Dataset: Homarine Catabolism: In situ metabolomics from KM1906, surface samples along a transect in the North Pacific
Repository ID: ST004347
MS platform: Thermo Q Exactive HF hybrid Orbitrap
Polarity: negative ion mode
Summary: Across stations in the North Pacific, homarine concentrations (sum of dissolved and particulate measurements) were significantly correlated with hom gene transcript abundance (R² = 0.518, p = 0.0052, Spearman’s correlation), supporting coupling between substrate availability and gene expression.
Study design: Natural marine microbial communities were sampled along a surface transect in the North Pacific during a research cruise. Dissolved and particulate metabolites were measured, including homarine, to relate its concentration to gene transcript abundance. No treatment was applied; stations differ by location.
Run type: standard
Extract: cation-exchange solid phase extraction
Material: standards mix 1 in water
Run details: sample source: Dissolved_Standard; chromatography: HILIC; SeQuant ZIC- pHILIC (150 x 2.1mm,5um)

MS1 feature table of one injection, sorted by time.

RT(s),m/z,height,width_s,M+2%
465,217.144,5.9e4,8,-
465,192.911,5.8e4,6,-
465,199.007,5.7e4,19,-
465,298.914,5.5e4,44,-
465,292.192,5.5e4,13,-
466,215.128,1.1e5,45,-
466,130.991,8.4e4,49,-
466,61.017,7.5e4,6,-
467,206.046,6.1e4,22,-
468,201.076,1.6e5,48,-
469,147.066,6.2e4,17,-
470,93.017,6.6e4,43,-
470,253.217,5.6e4,27,-
470,326.188,5.3e4,9,-
471,83.024,4.7e5,15,-
471,109.040,3.1e5,15,-
471,65.013,1.5e5,7,-
471,82.029,1.3e5,4,-
471,123.055,1.2e5,5,-
471,148.051,8.1e4,12,-
471,110.035,7.3e4,8,-
471,65.997,7.2e4,21,-
476,214.080,3.9e5,25,-
476,100.984,2.7e5,138,-
476,212.018,1.1e5,34,-
478,146.965,7.7e4,32,-
478,474.286,5.8e4,32,-
479,188.939,1.1e5,41,-
479,283.630,5.9e4,89,-
480,105.935,2.8e5,41,-
480,194.868,9.3e4,90,-
480,96.988,5.4e4,6,-
481,136.039,3.0e5,22,-
481,99.925,1.5e5,8,-
482,258.921,7.6e4,30,-
482,107.043,5.8e4,8,-
483,61.001,2.3e5,12,-
483,227.057,1.2e5,20,-
483,61.017,8.5e4,7,-
484,82.029,1.4e5,5,-
484,154.050,1.1e5,14,-
484,141.091,7.1e4,32,-
484,192.911,5.8e4,7,-
486,227.052,8.3e4,22,-
486,135.029,7.7e4,60,-
486,199.007,6.0e4,18,-
487,196.866,8.0e4,96,-
488,224.878,5.3e4,12,-
488,162.959,1.4e5,36,-
489,107.035,3.8e5,5,-
489,65.013,1.7e5,6,-
489,122.967,1.4e5,47,-
489,65.997,1.4e5,13,-
489,201.113,1.1e5,128,-
489,177.077,6.5e4,7,-
489,184.937,6.1e4,20,-
489,131.035,5.8e4,8,-
490,102.055,4.1e5,26,-
490,235.953,1.4e5,40,-
491,61.000,2.9e5,33,-
491,313.931,9.8e4,28,-
491,194.939,6.9e4,29,-
492,173.957,1.3e5,45,-
492,228.932,1.3e5,44,-
492,107.933,1.2e5,75,-
493,96.976,2.4e5,13,-
493,245.139,6.9e4,14,-
494,297.244,5.5e4,56,-
495,118.926,7.3e4,52,-
495,136.947,6.2e4,16,-
496,282.252,6.9e4,14,-
496,185.081,6.6e4,22,-
498,174.954,1.0e5,36,-
498,146.985,1.0e5,33,-
498,560.876,9.9e4,23,-
498,170.996,7.7e4,61,-
498,253.217,5.3e4,6,-
499,132.056,3.8e5,5,-
499,91.029,2.8e5,5,-
499,145.051,2.3e5,4,-
499,92.024,1.9e5,5,-
499,130.040,1.8e5,7,-
499,118.040,1.5e5,4,-
499,105.045,1.5e5,4,-
499,136.051,1.4e5,4,-
499,131.035,1.3e5,4,-
499,133.051,1.1e5,5,-
499,81.045,8.4e4,16,-
499,166.957,6.0e4,48,-
499,155.946,5.5e4,32,-
499,83.024,4.7e5,5,-
499,109.040,3.4e5,5,-
499,82.040,1.5e5,7,-
499,95.024,7.7e4,11,-
502,212.958,8.9e4,41,-
502,228.205,7.0e4,13,-
502,294.904,6.2e4,5,-
502,144.975,6.1e4,12,-
503,151.039,5.8e4,23,-
504,186.158,8.5e4,59,-
504,61.036,6.4e4,31,-
506,123.055,1.1e5,20,-
507,105.018,1.6e5,18,-
507,155.009,9.7e4,11,-
507,118.941,6.0e4,27,-
508,215.092,7.2e4,26,-
509,158.016,5.6e4,9,-
509,141.000,2.6e5,272,-
509,78.966,7.3e4,68,-
509,61.017,6.6e4,20,-
509,116.079,6.3e4,96,-
510,145.051,3.0e5,7,-
510,120.056,2.7e5,9,-
510,105.045,2.1e5,8,-
510,134.035,1.9e5,10,-
510,147.066,1.3e5,12,-
510,99.019,7.2e4,8,-
510,168.836,7.2e4,11,-
510,126.904,6.2e4,18,-
511,98.966,9.2e4,24,-
511,94.924,7.1e4,9,-
511,159.011,5.5e4,7,-
512,214.080,4.4e5,72,-
512,212.019,1.4e5,27,-
512,167.836,1.4e5,7,-
512,170.832,1.3e5,12,-
512,92.927,1.2e5,14,-
512,136.862,8.4e4,8,-
512,74.961,7.2e4,7,-
513,210.931,3.2e5,24,-
513,286.912,2.7e5,23,-
513,132.867,2.6e5,18,-
513,96.969,2.4e5,19,-
513,169.833,1.6e5,7,-
513,157.011,9.7e4,54,-
513,373.055,9.3e4,13,-
513,171.831,8.5e4,11,-
513,209.934,8.2e4,21,-
513,172.830,6.8e4,5,-
514,134.864,1.8e5,13,-
514,135.894,1.7e5,8,-
514,176.843,8.3e4,28,-
514,132.899,6.9e4,10,-
514,72.008,6.5e4,47,-
514,231.160,5.7e4,16,-
514,199.097,5.6e4,49,-
515,136.891,3.7e5,11,-
515,346.872,1.8e5,15,-
515,227.047,1.1e5,35,-
515,257.939,7.6e4,28,-
515,248.080,7.3e4,14,-
515,63.961,6.1e4,34,-
516,128.034,3.1e5,21,-
516,127.896,1.7e5,33,-
516,275.104,1.6e5,14,-
516,246.057,7.4e4,8,-
517,93.044,2.2e5,82,-
517,299.123,1.6e5,15,-
517,337.079,9.5e4,19,-
517,170.027,5.5e4,6,-
518,288.909,1.7e5,24,-
518,146.053,1.5e5,9,-
518,212.132,1.2e5,98,-
518,348.870,1.2e5,25,-
518,231.124,9.8e4,67,-
518,129.074,9.0e4,14,-
518,587.236,8.0e4,5,-
518,631.200,6.1e4,13,-
519,315.097,4.5e5,16,-
519,125.899,4.6e5,41,-
519,188.100,1.2e5,54,-
519,217.072,8.6e4,39,-
519,99.008,7.1e4,9,-
519,164.071,7.0e4,7,-
519,199.134,6.3e4,10,-
519,245.139,6.0e4,12,-
519,180.840,5.5e4,4,-
520,82.040,2.6e5,7,-
520,65.013,2.5e5,7,-
520,136.891,2.4e5,8,-
520,163.061,1.6e5,8,-
520,148.051,1.6e5,9,-
520,133.051,1.3e5,7,-
520,65.997,1.3e5,12,-
520,110.035,1.3e5,13,-
520,122.035,1.1e5,16,-
520,93.017,7.1e4,35,-
520,112.998,6.6e4,34,-
521,132.056,4.0e5,6,-
521,91.029,3.3e5,5,-
521,145.051,3.1e5,6,-
521,68.013,2.4e5,5,-
521,92.024,2.4e5,6,-
521,82.029,2.2e5,7,-
521,136.051,1.6e5,6,-
521,123.055,1.5e5,7,-
521,81.045,1.4e5,10,-
521,121.051,1.3e5,10,-
521,150.066,1.2e5,16,-
521,124.051,1.0e5,9,-
